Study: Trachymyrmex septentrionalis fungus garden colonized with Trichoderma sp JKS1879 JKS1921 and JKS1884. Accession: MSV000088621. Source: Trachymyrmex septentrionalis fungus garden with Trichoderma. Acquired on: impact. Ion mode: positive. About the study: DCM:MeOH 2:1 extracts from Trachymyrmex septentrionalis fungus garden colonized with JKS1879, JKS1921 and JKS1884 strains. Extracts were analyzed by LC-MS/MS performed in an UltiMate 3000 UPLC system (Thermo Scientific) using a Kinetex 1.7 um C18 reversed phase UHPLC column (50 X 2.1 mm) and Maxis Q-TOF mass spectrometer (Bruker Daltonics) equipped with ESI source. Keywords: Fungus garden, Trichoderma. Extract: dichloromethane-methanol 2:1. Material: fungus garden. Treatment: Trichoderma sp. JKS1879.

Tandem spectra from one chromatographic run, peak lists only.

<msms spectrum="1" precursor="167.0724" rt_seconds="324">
<mzs>95.0546 111.0349 111.0514 121.0335 122.0359 123.0478 123.0792 124.0920 127.0526 132.0631 139.0451 149.0640 151.0779</mzs>
<intensities>0.46 0.04 0.06 1.00 0.21 0.43 0.04 0.04 0.03 0.04 0.07 0.19 0.17</intensities>
</msms>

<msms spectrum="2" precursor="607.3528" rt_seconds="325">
<mzs>120.0854 121.0880 155.1194 183.1149 205.1327 217.1323 233.1314 240.1710 245.1279 246.1298 268.1662 269.1703 289.1538 290.1568 303.1696 339.2013 340.2046 342.1811 343.1812 346.2072 374.2061 375.2104 424.2525 425.2561 427.1891 427.2347 428.2357 498.2695 509.3066 510.3085 512.2861 513.2909 555.3228 583.3253 584.3248 585.3245</mzs>
<intensities>0.87 0.08 0.05 0.17 0.05 0.13 0.06 0.05 0.38 0.08 0.57 0.11 1.00 0.10 0.04 0.47 0.08 0.23 0.04 0.08 0.23 0.08 0.29 0.10 0.04 0.48 0.13 0.06 0.07 0.05 0.44 0.13 0.05 0.57 0.27 0.05</intensities>
</msms>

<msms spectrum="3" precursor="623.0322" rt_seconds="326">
<mzs>269.9386 287.9489 289.9419 290.9275 291.9384 309.9496 311.9483 329.9557 331.9544 333.9518 351.9590 353.9545 373.9629 393.9693 395.9655 413.9750 415.9713 455.9874 457.9817 475.9917 477.9895 478.9887 540.0061 541.0081 558.0160 559.0193 623.0325</mzs>
<intensities>0.04 0.04 0.07 0.04 0.05 0.03 0.03 0.04 0.10 0.03 0.09 0.04 0.06 0.26 0.04 0.13 0.16 0.19 0.05 0.23 0.35 0.04 1.00 0.10 0.34 0.04 0.88</intensities>
</msms>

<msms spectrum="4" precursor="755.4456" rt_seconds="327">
<mzs>155.1210 183.1142 217.1346 218.1382 240.1703 245.1288 246.1326 254.1464 268.1653 269.1696 311.2118 316.1702 330.1807 339.2022 340.2047 341.1987 342.1802 343.1825 399.2398 400.2425 415.2312 424.2549 425.2565 427.2335 428.2367 429.2366 498.2756 511.3248 512.2871 513.2888 555.3307 583.3244 584.3245 668.3785 669.3812 755.4526</mzs>
<intensities>0.14 0.40 0.23 0.05 0.03 0.63 0.10 0.04 1.00 0.14 0.05 0.03 0.06 0.54 0.12 0.04 0.37 0.09 0.09 0.04 0.04 0.27 0.08 0.76 0.21 0.04 0.09 0.15 0.49 0.17 0.03 0.55 0.19 0.21 0.06 0.20</intensities>
</msms>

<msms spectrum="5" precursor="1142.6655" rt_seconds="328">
<mzs>120.0849 217.1340 245.1288 268.1655 303.1697 304.1740 339.2022 360.2277 388.2217 389.2247 390.2277 424.2535 427.2331 428.2361 485.2752 486.2778 511.3232 512.2856 513.2882 514.2901 583.3236 584.3279 632.3439 633.3491 668.3766 669.3806 755.4454 756.4484 814.4523 899.5048 900.5070 970.5415 971.5437 1055.5974 1056.5985 1057.6028</mzs>
<intensities>0.04 0.03 0.06 0.15 0.17 0.03 0.09 0.07 1.00 0.24 0.03 0.12 0.36 0.09 0.23 0.07 0.18 0.65 0.19 0.04 0.30 0.10 0.26 0.11 0.27 0.11 0.19 0.08 0.04 0.15 0.10 0.09 0.06 0.16 0.10 0.04</intensities>
</msms>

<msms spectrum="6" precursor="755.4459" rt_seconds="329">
<mzs>155.1213 156.1217 183.1124 184.1180 197.1302 217.1320 245.1270 246.1307 247.1361 268.1651 269.1694 316.1676 330.1808 339.2021 340.2050 342.1779 399.2378 424.2558 425.2612 427.2339 428.2367 429.2375 437.1893 498.2703 511.3211 512.2881 513.2867 555.3311 556.3284 583.3249 584.3259 585.3248 590.7962 668.3798 669.3746 755.4438</mzs>
<intensities>0.15 0.05 0.28 0.05 0.06 0.22 0.55 0.09 0.05 1.00 0.22 0.04 0.07 0.46 0.12 0.38 0.13 0.25 0.07 0.71 0.19 0.06 0.16 0.13 0.17 0.46 0.14 0.07 0.05 0.43 0.21 0.05 0.04 0.19 0.08 0.18</intensities>
</msms>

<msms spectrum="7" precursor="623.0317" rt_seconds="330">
<mzs>269.9349 287.9476 289.9437 291.9388 318.2988 329.9543 331.9549 351.9612 353.9584 393.9693 413.9773 415.9719 455.9856 457.9812 475.9939 477.9879 478.9887 540.0052 541.0083 558.0153 559.0193 623.0322</mzs>
<intensities>0.04 0.05 0.08 0.04 0.06 0.04 0.12 0.07 0.04 0.23 0.17 0.16 0.21 0.05 0.20 0.44 0.07 0.99 0.11 0.35 0.05 1.00</intensities>
</msms>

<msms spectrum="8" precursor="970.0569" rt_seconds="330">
<mzs>270.1448 282.1839 318.2983 319.3064 355.1973 356.2003 374.2390 395.2620 399.2579 409.1752 440.2516 441.2541 484.3138 523.3224 568.3052 652.3659 653.3625 654.3725 655.3625 738.4177 739.4214 740.4286 768.5025 769.5002 770.5064 801.4222 802.4543 803.4357 804.4391 805.4312 806.4362 807.4333 851.5096 852.5067 938.5335 939.5228</mzs>
<intensities>0.09 0.11 0.11 0.04 0.32 0.07 0.06 0.08 0.05 0.06 0.55 0.17 0.03 0.08 0.10 0.06 0.37 0.11 0.04 0.51 0.26 0.07 0.27 0.07 0.04 0.03 0.05 1.00 0.49 0.16 0.05 0.03 0.18 0.08 0.08 0.04</intensities>
</msms>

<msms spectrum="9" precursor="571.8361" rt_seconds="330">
<mzs>120.0851 155.1189 156.1065 183.1141 205.1316 217.1330 245.1272 246.1312 268.1668 269.1641 281.1835 303.1717 304.1726 318.3040 319.3031 330.1783 339.2018 340.2033 341.1945 342.1784 361.2289 388.2226 389.2323 399.2423 415.2248 424.2512 427.2315 428.2393 486.2705 498.2686 511.3112 512.2810 513.2923 514.2935 569.3029 570.3307</mzs>
<intensities>1.00 0.21 0.07 0.46 0.10 0.25 0.98 0.15 0.96 0.21 0.07 0.79 0.22 0.16 0.08 0.12 0.63 0.09 0.07 0.41 0.07 0.28 0.06 0.09 0.14 0.24 0.61 0.25 0.07 0.13 0.16 0.39 0.19 0.08 0.11 0.07</intensities>
</msms>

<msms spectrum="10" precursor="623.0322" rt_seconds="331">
<mzs>125.9941 287.9492 289.9433 331.9541 351.9578 352.9438 353.9540 373.9611 393.9690 395.9658 413.9776 415.9710 416.9541 455.9850 457.9800 475.9925 477.9884 478.9828 540.0051 541.0098 558.0167 623.0317</mzs>
<intensities>0.04 0.05 0.06 0.10 0.11 0.04 0.05 0.04 0.22 0.07 0.12 0.16 0.04 0.19 0.08 0.24 0.37 0.04 1.00 0.12 0.36 0.94</intensities>
</msms>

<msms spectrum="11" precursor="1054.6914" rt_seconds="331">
<mzs>228.1591 242.1503 285.1799 299.1713 318.3008 356.2495 384.2467 385.2542 427.2623 441.2804 455.2602 469.3003 470.3026 471.3059 526.3202 527.3279 540.3131 583.3450 584.3466 585.3513 586.3917 654.4213 682.4131 683.4127 684.4221 710.4185 767.4664 768.4716 769.4747 824.4887 825.4904 826.4894 937.5747 938.5809 939.5843 1054.6882</mzs>
<intensities>0.07 0.06 0.17 0.07 0.04 0.08 0.47 0.10 0.04 0.04 0.07 1.00 0.25 0.05 0.19 0.05 0.08 0.47 0.17 0.04 0.09 0.04 0.52 0.20 0.04 0.03 0.63 0.24 0.06 0.27 0.14 0.05 0.20 0.13 0.04 0.04</intensities>
</msms>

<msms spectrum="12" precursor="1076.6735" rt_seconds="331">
<mzs>318.2988 453.3138 469.3054 470.3019 567.3502 682.4170 683.4170 767.4688 768.4609 1074.6519 1076.6743</mzs>
<intensities>0.02 0.01 0.01 0.01 0.01 0.01 0.01 0.01 0.01 0.01 1.00</intensities>
</msms>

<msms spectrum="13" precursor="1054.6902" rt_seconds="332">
<mzs>228.1596 242.1495 285.1790 299.1714 356.2508 368.2528 384.2481 385.2483 427.2693 441.2771 453.3105 455.2590 469.3000 470.3050 471.2992 526.3224 527.3260 540.3154 541.3117 567.3504 583.3436 584.3458 585.3466 586.3936 682.4144 683.4222 684.4222 767.4656 768.4698 769.4742 824.4894 825.4920 826.4966 827.5382 937.5718 938.5820</mzs>
<intensities>0.06 0.05 0.17 0.11 0.07 0.04 0.51 0.13 0.04 0.04 0.07 0.07 1.00 0.26 0.04 0.18 0.08 0.10 0.04 0.04 0.44 0.18 0.05 0.05 0.46 0.14 0.06 0.52 0.31 0.06 0.28 0.13 0.04 0.05 0.18 0.08</intensities>
</msms>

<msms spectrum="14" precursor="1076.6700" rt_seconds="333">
<mzs>104.1105 120.0851 212.1605 242.1527 243.1544 257.1255 269.1836 282.1927 313.1769 322.1924 368.2501 369.2640 384.2421 453.3074 454.2244 454.3028 469.2975 470.2982 510.3376 540.2944 541.3071 567.3549 569.3483 584.3442 599.3529 620.3474 624.3088 666.4309 667.4307 668.4188 738.4053 751.4795 768.4800 1055.6854 1074.6611 1076.6748</mzs>
<intensities>0.03 0.02 0.02 0.02 0.02 0.02 0.02 0.02 0.02 0.02 0.07 0.03 0.02 0.07 0.02 0.03 0.04 0.03 0.03 0.02 0.02 0.07 0.02 0.02 0.02 0.02 0.02 0.03 0.03 0.02 0.02 0.05 0.02 0.02 0.03 1.00</intensities>
</msms>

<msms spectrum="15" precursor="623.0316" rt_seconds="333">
<mzs>120.0846 287.9523 289.9448 290.9278 303.1692 329.9583 331.9541 351.9602 352.9434 353.9526 388.2209 393.9694 395.9674 413.9764 415.9727 455.9875 457.9825 475.9931 477.9872 478.9906 540.0055 541.0107 558.0146 623.0322</mzs>
<intensities>0.11 0.04 0.06 0.04 0.11 0.05 0.11 0.08 0.04 0.06 0.04 0.20 0.05 0.14 0.14 0.17 0.07 0.22 0.37 0.04 0.99 0.12 0.32 1.00</intensities>
</msms>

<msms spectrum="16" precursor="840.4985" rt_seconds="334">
<mzs>155.1216 183.1149 217.1332 245.1277 246.1348 268.1656 269.1685 339.2012 340.2054 342.1798 343.1812 399.2362 415.2312 424.2542 425.2573 427.2336 428.2362 498.2691 499.2666 509.3069 510.3136 512.2846 513.2891 514.2895 555.3262 583.3225 584.3266 585.3261 596.3788 668.3777 669.3785 670.3878 753.4272 754.4329 755.4397 840.4984</mzs>
<intensities>0.06 0.22 0.10 0.39 0.06 0.67 0.15 0.47 0.08 0.23 0.06 0.09 0.04 0.48 0.08 0.63 0.18 0.09 0.04 0.14 0.05 0.73 0.22 0.05 0.04 1.00 0.32 0.07 0.05 0.73 0.26 0.06 0.36 0.17 0.05 0.25</intensities>
</msms>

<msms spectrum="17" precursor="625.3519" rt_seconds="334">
<mzs>120.0851 303.1701 304.1718 360.2281 388.2224 389.2258 477.9893 540.0071 622.0287 623.0319</mzs>
<intensities>0.19 0.25 0.05 0.04 0.13 0.03 0.03 0.06 1.00 0.32</intensities>
</msms>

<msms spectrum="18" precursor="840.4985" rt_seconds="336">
<mzs>155.1201 183.1149 217.1329 240.1711 245.1310 246.1303 268.1660 269.1619 339.2064 340.2071 342.1836 343.1808 355.1875 396.2611 399.2403 424.2527 425.2650 427.2329 428.2373 429.2502 498.2746 509.3011 512.2847 513.2858 514.2942 555.3472 583.3231 584.3296 585.3381 596.3736 668.3780 669.3748 670.3862 753.4309 754.4348 840.5016</mzs>
<intensities>0.16 0.11 0.12 0.06 0.33 0.12 0.92 0.07 0.44 0.12 0.18 0.09 0.08 0.06 0.08 0.47 0.07 0.83 0.20 0.12 0.10 0.17 0.86 0.27 0.07 0.09 1.00 0.35 0.11 0.06 0.63 0.40 0.06 0.29 0.17 0.24</intensities>
</msms>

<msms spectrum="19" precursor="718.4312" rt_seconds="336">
<mzs>128.0752 169.1358 170.1389 197.1298 198.1330 199.1087 203.1404 242.1511 270.1448 271.1477 282.1804 286.1752 299.1703 300.1917 301.1939 355.1968 356.1991 357.2020 381.2480 384.2237 399.2610 400.2637 412.2577 440.2500 441.2520 481.2751 484.3142 497.3100 499.2824 568.3088 569.3627 612.3738 653.3643 654.3646 697.4257 698.4307</mzs>
<intensities>0.02 0.21 0.02 0.35 0.03 0.16 0.06 0.03 0.40 0.06 0.05 0.03 0.07 1.00 0.19 0.70 0.13 0.02 0.03 0.06 0.07 0.02 0.03 0.58 0.15 0.03 0.07 0.03 0.02 0.05 0.03 0.03 0.20 0.08 0.08 0.04</intensities>
</msms>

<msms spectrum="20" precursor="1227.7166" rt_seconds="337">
<mzs>245.1277 268.1657 303.1714 304.1725 360.2285 388.2220 389.2240 424.2532 427.2328 428.2341 485.2737 486.2773 509.3067 512.2864 513.2905 514.2881 583.3221 584.3245 596.3747 597.3738 632.3459 633.3506 668.3795 669.3774 753.4272 754.4260 814.4547 815.4534 899.5008 900.5082 970.5372 971.5481 1055.5959 1056.6008 1140.6487 1141.6455</mzs>
<intensities>0.07 0.09 0.12 0.06 0.11 1.00 0.24 0.21 0.30 0.10 0.25 0.07 0.16 0.82 0.22 0.08 0.31 0.10 0.07 0.06 0.45 0.14 0.38 0.16 0.17 0.09 0.07 0.07 0.28 0.16 0.16 0.09 0.24 0.19 0.18 0.12</intensities>
</msms>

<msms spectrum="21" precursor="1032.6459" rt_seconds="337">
<mzs>120.0854 146.0966 208.0943 226.1176 256.1355 257.1293 270.1442 282.1768 329.1250 370.2061 385.1925 407.2433 440.2928 442.2689 453.3019 463.2514 467.3218 499.2984 516.3197 525.3076 525.8104 555.3286 567.3408 572.2735 581.3613 653.3711 667.4097 680.4285 738.4711 872.5461 894.5426 1015.6627 1016.6634 1029.6605 1030.6561 1032.6481</mzs>
<intensities>0.01 0.01 0.01 0.01 0.01 0.01 0.01 0.01 0.01 0.01 0.01 0.01 0.01 0.01 0.01 0.01 0.01 0.01 0.01 0.01 0.01 0.01 0.01 0.01 0.01 0.01 0.01 0.01 0.01 0.01 0.01 0.04 0.02 0.01 0.02 1.00</intensities>
</msms>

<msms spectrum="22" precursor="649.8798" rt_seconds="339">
<mzs>120.0849 121.0884 142.0907 155.1190 183.1134 199.1080 205.1340 217.1357 233.1300 245.1288 268.1656 270.1448 289.1545 290.1579 303.1723 339.2009 342.1813 346.2116 347.2135 355.1960 374.2061 375.2090 399.2392 424.2544 425.2603 427.2324 428.2353 498.2761 509.3058 510.3135 512.2855 513.2913 555.3284 583.3242 584.3281 585.3289</mzs>
<intensities>0.81 0.08 0.05 0.04 0.09 0.04 0.05 0.04 0.05 0.14 0.34 0.07 1.00 0.20 0.04 0.19 0.11 0.16 0.04 0.09 0.58 0.16 0.04 0.26 0.08 0.38 0.09 0.05 0.17 0.04 0.47 0.13 0.04 0.70 0.22 0.05</intensities>
</msms>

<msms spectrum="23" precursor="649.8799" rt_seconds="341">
<mzs>120.0848 121.0892 142.0897 183.1141 199.1104 205.1328 217.1339 233.1284 245.1279 268.1652 269.1684 270.1436 289.1542 290.1559 339.2014 340.2062 342.1801 346.2105 347.2148 355.1949 374.2072 375.2116 399.2400 424.2524 425.2581 427.2318 428.2350 498.2696 509.3063 512.2866 513.2886 555.3314 583.3232 584.3277 585.3345 594.3589</mzs>
<intensities>0.79 0.09 0.05 0.08 0.04 0.04 0.06 0.06 0.17 0.39 0.07 0.08 1.00 0.26 0.27 0.06 0.11 0.19 0.04 0.05 0.57 0.12 0.04 0.28 0.06 0.42 0.10 0.04 0.16 0.48 0.14 0.05 0.76 0.24 0.04 0.04</intensities>
</msms>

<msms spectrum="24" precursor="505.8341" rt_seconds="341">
<mzs>118.1274 143.1194 184.1707 185.1805 189.1643 200.1010 212.1642 213.1700 214.1220 215.1202 231.2139 243.1098 243.1506 257.1201 269.1882 270.1867 271.1417 271.1754 282.1812 283.1901 299.1679 300.1667 328.1614 340.2186 340.2520 342.1777 356.1914 365.2430 368.2567 369.2629 396.2205 399.2308 413.2513 453.3038 465.2922 469.2637</mzs>
<intensities>0.13 0.11 0.52 0.09 0.08 0.18 0.88 0.26 0.17 0.11 0.08 0.18 0.08 0.08 1.00 0.24 0.30 0.12 0.09 0.11 0.19 0.09 0.20 0.30 0.14 0.09 0.20 0.08 0.24 0.09 0.08 0.11 0.11 0.15 0.08 0.08</intensities>
</msms>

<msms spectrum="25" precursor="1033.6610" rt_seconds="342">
<mzs>120.0841 208.0718 217.0797 226.1155 240.0997 242.1490 245.1242 257.1265 299.1642 325.1942 337.2753 356.1901 368.2471 379.1826 382.2672 435.2163 440.2432 453.3096 467.3258 489.2696 510.3189 524.3481 567.3433 568.3497 738.4034 751.4575 808.4992 920.5272 921.5727 1015.6689 1016.6548 1017.6602 1029.6775 1030.6595 1031.6313 1033.6655</mzs>
<intensities>0.02 0.02 0.02 0.02 0.01 0.02 0.02 0.02 0.01 0.01 0.01 0.01 0.01 0.01 0.02 0.01 0.02 0.05 0.02 0.01 0.01 0.01 0.01 0.01 0.01 0.03 0.01 0.01 0.02 0.07 0.04 0.02 0.02 0.03 0.02 1.00</intensities>
</msms>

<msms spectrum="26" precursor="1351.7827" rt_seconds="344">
<mzs>342.1818 424.2578 427.2320 428.2360 509.3046 512.2845 513.2880 514.2893 524.2870 583.3201 584.3282 594.3590 668.3759 669.3806 671.3555 672.3560 681.4270 753.4301 754.4311 838.4902 839.4888 938.5154 939.5188 940.5242 1009.5521 1010.5579 1094.6084 1095.6097 1096.6118 1179.6592 1180.6602 1181.6676 1264.7186 1265.7202 1266.7307 1351.7820</mzs>
<intensities>0.08 0.10 1.00 0.28 0.12 0.59 0.18 0.06 0.14 0.30 0.09 0.10 0.37 0.15 0.38 0.14 0.06 0.21 0.14 0.10 0.06 0.22 0.17 0.07 0.16 0.15 0.36 0.25 0.09 0.36 0.22 0.09 0.34 0.29 0.10 0.11</intensities>
</msms>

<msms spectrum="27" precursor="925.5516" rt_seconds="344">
<mzs>245.1282 268.1653 270.1467 282.1801 339.2036 342.1842 355.1961 368.2470 409.2509 424.2572 425.2574 427.2325 440.2503 453.3031 483.2448 509.3071 512.2854 513.2925 541.3111 542.3212 543.3262 583.3265 584.3235 585.3306 668.3795 669.3832 670.3854 753.4333 754.4333 755.4380 838.4841 839.4877 840.4849 922.0096 923.0105 925.5461</mzs>
<intensities>0.14 0.42 0.09 0.09 0.21 0.23 0.25 0.11 0.10 0.32 0.19 0.40 0.14 0.11 0.19 0.25 0.65 0.18 0.15 0.25 0.10 0.89 0.27 0.12 1.00 0.35 0.08 0.82 0.35 0.11 0.47 0.14 0.13 0.22 0.13 0.33</intensities>
</msms>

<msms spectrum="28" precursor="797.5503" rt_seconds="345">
<mzs>118.1256 129.1082 184.1747 212.1646 213.1708 231.2072 242.1543 269.1866 270.1855 280.1622 282.1923 285.1910 299.1718 300.1768 313.1864 321.1665 322.1691 328.2412 340.2582 341.2586 355.2093 356.1860 368.2523 369.2580 384.2143 409.2530 441.2847 453.3063 454.3078 469.2805 510.3304 511.3212 523.3130 567.3474 568.3548 680.4374</mzs>
<intensities>0.06 0.12 0.08 0.31 0.05 0.04 0.09 0.76 0.07 0.08 0.04 0.08 0.05 0.03 0.05 0.20 0.06 0.04 0.41 0.03 0.03 0.09 1.00 0.26 0.06 0.09 0.04 0.87 0.31 0.06 0.18 0.04 0.03 0.31 0.10 0.06</intensities>
</msms>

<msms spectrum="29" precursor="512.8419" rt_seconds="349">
<mzs>118.1279 129.1059 183.1153 184.1709 212.1650 213.1686 214.1188 231.2064 242.1503 243.1099 255.1687 257.1627 269.1867 270.1882 271.1403 271.1781 285.1553 299.1732 314.1822 340.2570 341.2596 342.1770 353.2166 354.2367 356.1930 368.2517 369.2553 370.2084 399.2321 413.2513 427.2301 427.2639 439.2895 441.2441 453.3071 455.2591</mzs>
<intensities>0.28 0.18 0.08 0.37 1.00 0.11 0.14 0.09 0.08 0.10 0.07 0.15 0.89 0.18 0.13 0.08 0.25 0.13 0.18 0.20 0.07 0.26 0.07 0.09 0.11 0.34 0.09 0.07 0.08 0.08 0.08 0.11 0.07 0.09 0.07 0.07</intensities>
</msms>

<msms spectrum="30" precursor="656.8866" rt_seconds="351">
<mzs>120.0848 121.0884 128.1111 155.1206 156.1047 183.1139 205.1360 217.1335 233.1293 245.1278 268.1650 269.1690 303.1696 304.1732 305.1743 339.2018 340.2063 342.1816 360.2268 361.2285 388.2218 389.2262 399.2364 424.2545 425.2624 427.2336 428.2354 498.2727 509.3081 510.3109 512.2851 513.2888 555.3284 583.3235 584.3262 585.3297</mzs>
<intensities>1.00 0.08 0.04 0.04 0.07 0.08 0.04 0.05 0.05 0.19 0.37 0.06 0.93 0.20 0.03 0.24 0.04 0.12 0.10 0.03 0.48 0.09 0.04 0.24 0.05 0.36 0.08 0.04 0.13 0.04 0.44 0.11 0.03 0.59 0.21 0.03</intensities>
</msms>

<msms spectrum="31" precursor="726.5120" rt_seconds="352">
<mzs>118.1275 128.1107 129.1061 175.0883 184.1710 185.1288 212.1647 213.1702 217.1958 242.1474 268.1592 269.1849 270.1238 270.1875 299.1678 310.1781 340.2596 341.2603 354.2412 358.1775 368.2535 369.2568 370.1945 370.2527 398.2398 424.2521 427.2314 453.3067 454.3094 510.3280 511.3337 512.2819 583.3192 609.4091 610.3987 668.3759</mzs>
<intensities>0.05 0.05 0.12 0.20 0.05 0.04 0.41 0.05 0.06 0.09 0.04 1.00 0.07 0.11 0.14 0.04 0.61 0.10 0.05 0.05 1.00 0.17 0.06 0.05 0.04 0.05 0.05 0.54 0.20 0.45 0.11 0.07 0.06 0.07 0.04 0.05</intensities>
</msms>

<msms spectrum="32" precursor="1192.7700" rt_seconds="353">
<mzs>269.1848 299.1718 340.2568 368.2517 369.2564 384.2247 453.3064 454.3084 455.2596 510.3290 511.3313 512.2784 527.3553 540.3140 567.3491 568.3525 625.3634 666.4188 667.4210 668.4257 722.4579 740.4689 751.4706 752.4739 753.4758 808.4938 809.4934 865.5162 866.5142 964.5825 965.5885 966.5871 981.6119 1077.6669 1078.6697 1192.7668</mzs>
<intensities>0.04 0.05 0.05 0.27 0.04 0.06 0.64 0.17 0.06 0.12 0.04 0.09 0.05 0.05 0.31 0.13 0.06 0.56 0.21 0.05 0.03 0.07 1.00 0.43 0.12 0.11 0.06 0.21 0.11 0.39 0.22 0.07 0.04 0.12 0.09 0.04</intensities>
</msms>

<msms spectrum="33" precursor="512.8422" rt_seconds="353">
<mzs>118.1268 129.1048 184.1671 186.1246 198.1500 200.1042 212.1666 214.1175 242.1474 243.1430 255.1390 255.1703 256.1700 257.1218 269.1819 270.2115 271.1406 271.1743 282.1812 283.1974 299.1724 326.2430 328.1971 342.1920 354.2380 355.2393 356.1937 367.2302 368.2498 370.2059 384.2204 439.2894 441.2815 455.2604 469.2688 511.3004</mzs>
<intensities>0.35 0.19 0.32 0.12 1.00 0.21 0.63 0.27 0.21 0.11 0.11 0.57 0.22 0.26 0.38 0.21 0.53 0.38 0.14 0.18 0.44 0.62 0.25 0.11 0.84 0.20 0.40 0.26 0.13 0.16 0.23 0.26 0.34 0.13 0.15 0.15</intensities>
</msms>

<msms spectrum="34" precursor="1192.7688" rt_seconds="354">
<mzs>269.1856 299.1713 340.2572 368.2531 369.2553 453.3061 454.3079 455.2619 510.3289 511.3257 512.2809 527.3543 540.3132 567.3497 568.3509 597.3359 625.3661 666.4175 667.4218 668.4278 740.4661 751.4715 752.4736 753.4741 808.4952 809.5011 865.5202 866.5187 867.5219 964.5851 965.5872 966.5875 981.6108 1077.6740 1078.6686 1192.7750</mzs>
<intensities>0.05 0.05 0.04 0.22 0.05 0.65 0.18 0.04 0.13 0.05 0.09 0.04 0.07 0.32 0.14 0.04 0.05 0.53 0.20 0.06 0.07 1.00 0.44 0.12 0.12 0.06 0.18 0.10 0.03 0.36 0.19 0.07 0.03 0.12 0.06 0.04</intensities>
</msms>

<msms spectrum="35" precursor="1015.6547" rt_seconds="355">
<mzs>184.0731 270.1442 282.1855 355.1971 368.2561 440.2544 496.3410 518.3203 523.3201 567.3628 1015.6566</mzs>
<intensities>0.01 0.01 0.01 0.01 0.01 0.01 0.01 0.01 0.01 0.01 1.00</intensities>
</msms>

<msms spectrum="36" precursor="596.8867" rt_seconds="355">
<mzs>129.1047 184.1698 200.1058 212.1654 213.1667 214.1200 229.1911 242.1491 269.1853 270.1878 271.1437 271.1764 299.1716 299.2066 300.1685 327.2019 328.1612 340.2601 341.2616 353.2192 356.1901 368.2527 369.2552 384.2260 385.2210 399.2370 413.2124 427.2296 453.3054 454.3081 484.2841 485.2899 494.2692 512.2859 513.2878 567.3558</mzs>
<intensities>0.10 0.16 0.06 0.53 0.08 0.23 0.21 0.07 1.00 0.12 0.06 0.14 0.32 0.05 0.07 0.08 0.08 0.33 0.09 0.08 0.06 0.76 0.18 0.07 0.05 0.07 0.12 0.12 0.36 0.09 0.10 0.04 0.04 0.15 0.04 0.05</intensities>
</msms>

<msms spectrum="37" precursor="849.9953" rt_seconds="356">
<mzs>147.0807 197.1315 260.1615 270.1449 282.1803 355.1977 356.1979 395.2621 440.2499 441.2509 541.3347 542.3358 563.3150 564.3188 565.3240 568.3063 653.3608 654.3635 738.4138 739.4174 740.4207</mzs>
<intensities>0.02 0.02 0.04 0.09 0.09 0.28 0.06 0.03 0.34 0.09 0.17 0.05 1.00 0.32 0.05 0.04 0.19 0.08 0.23 0.08 0.02</intensities>
</msms>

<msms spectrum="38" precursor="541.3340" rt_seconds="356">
<mzs>101.0792 114.1128 118.1245 130.0523 147.0790 157.1068 157.1342 169.1362 170.1391 171.1501 185.1329 196.1417 197.1300 198.1332 199.1547 200.1485 214.1176 226.1847 254.1846 260.1593 282.1805 283.1838 285.2028 298.2040 367.2661 395.2623 396.2643 529.8220 530.3131 538.3417 538.8210 539.3360 539.8179 541.3329</mzs>
<intensities>0.03 0.02 0.03 0.06 0.24 0.02 0.02 0.59 0.08 0.04 0.04 0.02 1.00 0.06 0.02 0.03 0.04 0.02 0.03 0.07 0.89 0.19 0.02 0.02 0.05 0.08 0.04 0.04 0.04 0.05 0.03 0.04 0.02 0.10</intensities>
</msms>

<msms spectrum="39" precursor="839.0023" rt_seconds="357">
<mzs>147.0796 197.1300 199.1090 260.1624 270.1447 282.1802 283.1837 345.2127 355.1953 356.2009 367.2693 395.2646 396.2656 399.2584 400.2592 440.2486 441.2543 442.2519 484.3129 485.3135 541.3345 542.3354 543.3362 568.3055 569.3076 569.3597 595.3831 653.3616 654.3650 680.4319 681.4330 697.4257 698.4307 738.4141 739.4195 793.5214</mzs>
<intensities>0.08 0.05 0.06 0.11 0.18 0.37 0.04 0.04 0.54 0.13 0.04 0.20 0.04 0.15 0.03 0.66 0.17 0.03 0.14 0.04 1.00 0.28 0.05 0.07 0.03 0.04 0.03 0.29 0.12 0.07 0.03 0.09 0.03 0.29 0.13 0.03</intensities>
</msms>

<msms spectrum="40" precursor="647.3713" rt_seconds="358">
<mzs>169.1356 195.1034 197.1307 199.1089 199.1447 200.1125 214.1173 229.1531 242.1499 243.1491 258.1074 270.1453 271.1496 282.1805 283.1898 299.1710 327.2004 355.1960 356.2025 357.2076 358.1978 367.2658 371.1895 375.2260 384.2251 395.2633 396.2702 429.1755 433.2057 440.2519 441.2536 469.2728 518.2694 523.3148 603.3172 628.3178</mzs>
<intensities>0.11 0.05 0.26 0.56 0.05 0.09 0.08 0.16 0.19 0.05 0.05 0.99 0.09 0.82 0.13 0.15 0.08 1.00 0.16 0.06 0.06 0.10 0.06 0.06 0.13 0.12 0.05 0.05 0.10 0.46 0.18 0.06 0.08 0.06 0.06 0.07</intensities>
</msms>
